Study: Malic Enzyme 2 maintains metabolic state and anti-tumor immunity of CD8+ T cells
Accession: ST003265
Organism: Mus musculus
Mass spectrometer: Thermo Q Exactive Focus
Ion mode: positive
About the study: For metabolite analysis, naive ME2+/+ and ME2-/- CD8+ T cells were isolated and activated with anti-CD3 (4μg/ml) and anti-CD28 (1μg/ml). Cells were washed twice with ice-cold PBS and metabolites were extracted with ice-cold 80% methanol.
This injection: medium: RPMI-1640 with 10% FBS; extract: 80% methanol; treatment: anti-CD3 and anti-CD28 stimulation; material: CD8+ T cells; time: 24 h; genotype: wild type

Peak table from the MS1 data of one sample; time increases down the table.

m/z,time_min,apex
340.882,15.45,2.0e6
206.055,15.45,1.9e6
446.846,15.45,1.5e6
318.900,15.45,5.7e5
505.974,15.45,5.4e5
286.943,15.45,5.1e5
506.958,15.45,4.8e5
552.811,15.45,4.3e5
306.871,15.45,3.7e5
173.078,15.45,3.5e5
380.874,15.48,1.3e6
266.897,15.48,1.1e6
483.992,15.48,8.9e5
220.971,15.48,8.7e5
332.869,15.48,7.0e5
508.003,15.48,5.7e5
486.839,15.48,5.0e5
460.841,15.48,2.4e5
588.787,15.48,2.2e5
632.848,15.48,2.2e5
522.815,15.48,2.1e5
592.804,15.48,2.1e5
425.860,15.48,2.0e5
690.806,15.48,1.9e5
544.823,15.48,1.9e5
570.847,15.48,1.7e5
292.876,15.48,1.6e5
438.833,15.48,1.5e5
548.865,15.48,1.5e5
716.831,15.48,1.4e5
350.896,15.48,1.3e5
504.805,15.48,1.3e5
650.788,15.48,1.2e5
185.115,15.48,1.2e5
606.824,15.48,1.1e5
262.907,15.50,4.9e5
359.888,15.50,2.3e5
502.002,15.50,2.0e5
253.924,15.50,2.0e5
242.878,15.50,1.6e5
184.920,15.50,1.2e5
138.968,15.52,5.2e5
115.123,15.52,4.9e5
204.940,15.52,4.7e5
546.793,15.52,1.6e5
567.962,15.52,1.5e5
440.830,15.52,1.3e5
522.842,15.52,1.3e5
98.096,15.52,1.3e5
270.894,15.52,1.1e5
113.107,15.53,4.5e5
319.895,15.53,2.7e5
998.503,15.53,2.4e5
374.858,15.53,2.2e5
998.703,15.53,2.0e5
271.889,15.53,1.4e5
993.506,15.55,1.0e6
198.989,15.55,5.3e5
484.976,15.55,4.2e5
998.303,15.55,3.9e5
87.092,15.55,2.6e5
356.856,15.55,1.6e5
480.822,15.55,1.2e5
993.706,15.56,1.0e6
997.902,15.56,6.5e5
998.103,15.56,5.3e5
545.980,15.56,2.8e5
828.089,15.56,1.8e5
139.123,15.56,1.7e5
997.502,15.56,1.6e5
827.923,15.56,1.4e5
831.753,15.56,1.2e5
993.305,15.58,8.0e5
993.907,15.58,7.4e5
997.702,15.58,4.7e5
993.106,15.58,3.8e5
992.510,15.58,2.4e5
328.853,15.58,2.0e5
563.978,15.58,1.4e5
184.181,15.58,1.3e5
996.705,15.58,1.1e5
994.107,15.59,4.1e5
988.715,15.59,2.0e5
992.910,15.59,1.5e5
992.108,15.59,1.3e5
987.913,15.61,4.0e5
988.514,15.61,3.2e5
308.886,15.61,2.3e5
823.763,15.61,1.5e5
988.114,15.62,4.3e5
290.884,15.62,2.4e5
992.711,15.62,1.8e5
245.197,15.62,1.3e5
992.309,15.64,1.2e5
523.998,15.65,7.7e5
988.314,15.65,5.1e5
282.279,15.65,1.8e5
987.713,15.65,1.7e5
311.882,15.65,1.5e5
338.342,15.70,4.3e5
111.092,15.70,2.2e5
103.123,15.70,1.4e5
382.866,15.72,1.2e5
282.871,15.73,1.3e5
326.852,15.75,1.5e5
249.908,15.76,1.4e5
268.893,15.79,3.4e5
301.285,15.81,1.1e5
308.091,15.85,1.3e5
228.196,15.85,1.3e5
265.112,15.90,2.3e6
399.144,15.90,2.3e6
250.093,15.90,3.0e5
298.097,15.90,1.2e5
122.071,15.91,3.9e5
144.048,15.93,1.5e5
320.079,15.95,2.0e5
149.128,16.01,9.5e5
71.073,16.04,1.4e5
146.980,16.14,2.1e5
238.898,16.14,1.8e5
280.909,16.16,1.1e5
324.928,16.21,1.4e5
186.058,16.24,1.9e5
242.907,16.25,1.5e5
97.991,16.27,4.0e5
260.880,16.27,2.0e5
88.076,16.28,1.6e6
242.642,16.28,9.5e5
202.921,16.28,4.1e5
836.610,16.28,2.1e5
906.743,16.28,1.8e5
484.277,16.30,4.2e5
837.303,16.30,3.5e5
143.995,16.30,3.0e5
912.574,16.30,2.7e5
837.226,16.30,2.6e5
991.901,16.30,1.4e5
218.984,16.31,3.3e5
908.658,16.31,2.8e5
907.743,16.31,2.3e5
909.161,16.31,2.0e5
914.489,16.31,1.6e5
835.227,16.31,1.3e5
907.329,16.33,3.6e5
839.148,16.33,3.4e5
908.910,16.33,3.2e5
989.721,16.33,2.6e5
910.825,16.33,2.6e5
839.226,16.33,2.6e5
910.742,16.33,2.6e5
837.535,16.33,2.5e5
840.686,16.33,2.4e5
840.993,16.33,2.1e5
777.496,16.33,2.1e5
839.303,16.33,2.0e5
910.992,16.33,2.0e5
989.084,16.33,1.8e5
995.717,16.33,1.4e5
906.911,16.34,4.4e5
907.078,16.34,3.9e5
989.539,16.34,3.9e5
989.266,16.34,3.8e5
989.631,16.34,3.5e5
840.762,16.34,3.2e5
837.612,16.34,3.0e5
991.537,16.34,2.6e5
154.005,16.34,2.0e5
777.854,16.34,2.0e5
218.934,16.34,1.7e5
217.950,16.34,1.4e5
848.292,16.34,1.2e5
839.071,16.36,4.1e5
989.357,16.36,3.7e5
182.032,16.36,3.2e5
837.458,16.36,3.2e5
908.743,16.36,3.0e5
991.355,16.36,2.8e5
912.490,16.36,2.0e5
112.978,16.36,2.0e5
840.839,16.36,1.8e5
908.492,16.36,1.8e5
844.065,16.36,1.8e5
911.076,16.36,1.1e5
993.082,16.36,1.1e5
906.995,16.37,5.5e5
837.381,16.37,3.5e5
162.929,16.37,3.3e5
837.149,16.37,2.8e5
991.447,16.37,2.5e5
991.264,16.37,2.4e5
838.917,16.37,2.2e5
842.453,16.37,2.0e5
989.904,16.37,1.6e5
139.018,16.37,1.6e5
842.375,16.37,1.4e5
907.824,16.37,1.3e5
779.281,16.37,1.3e5
989.448,16.39,4.8e5
910.659,16.39,2.7e5
